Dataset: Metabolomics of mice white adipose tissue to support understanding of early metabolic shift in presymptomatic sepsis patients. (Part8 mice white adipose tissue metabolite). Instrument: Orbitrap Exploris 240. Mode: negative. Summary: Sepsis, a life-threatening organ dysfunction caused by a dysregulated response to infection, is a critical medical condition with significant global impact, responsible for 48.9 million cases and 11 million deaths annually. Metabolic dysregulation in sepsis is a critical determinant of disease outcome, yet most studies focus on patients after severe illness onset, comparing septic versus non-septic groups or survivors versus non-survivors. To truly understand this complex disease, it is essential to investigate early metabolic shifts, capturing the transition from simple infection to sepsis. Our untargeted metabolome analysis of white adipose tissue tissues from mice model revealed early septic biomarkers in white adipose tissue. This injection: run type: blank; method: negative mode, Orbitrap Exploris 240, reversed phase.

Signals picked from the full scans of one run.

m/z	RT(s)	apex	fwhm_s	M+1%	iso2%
204.974	789	3.9e4	11	-	-
778.711	789	3.7e4	47	-	-
608.735	789	3.6e4	7	-	-
594.838	789	3.6e4	28	-	-
214.880	790	3.9e4	8	-	-
330.899	790	3.4e4	11	-	-
83.931	790	3.3e4	9	-	-
417.849	790	3.2e4	19	-	-
221.842	790	2.9e4	7	-	-
488.808	790	2.6e4	7	-	-
248.922	790	2.3e4	7	-	-
141.936	790	3.5e4	7	-	-
123.911	790	3.4e4	13	-	-
333.864	790	3.1e4	13	-	-
369.878	790	2.8e4	9	-	-
441.836	790	2.4e4	9	-	-
127.942	791	5.1e4	23	-	-
276.896	791	3.9e4	39	-	-
384.874	791	3.9e4	19	-	-
176.949	791	3.3e4	9	-	-
236.879	791	3.1e4	7	-	-
414.851	791	3.0e4	11	-	-
260.902	791	3.0e4	14	-	-
579.813	791	3.0e4	7	-	-
237.959	791	2.7e4	20	-	-
261.881	791	2.5e4	11	-	-
452.923	792	3.6e4	6	-	-
455.787	792	2.8e4	5	-	-
195.855	792	2.3e4	7	-	-
202.929	792	3.4e4	5	-	-
669.749	792	3.1e4	5	-	-
131.944	792	2.8e4	7	-	-
539.826	792	2.8e4	4	-	-
556.791	792	2.6e4	6	-	-
388.889	792	2.3e4	5	-	-
130.984	793	3.1e4	13	-	-
119.033	793	2.8e4	13	-	-
266.896	794	4.0e4	9	-	-
159.008	794	3.5e4	9	-	-
450.843	794	3.4e4	9	-	-
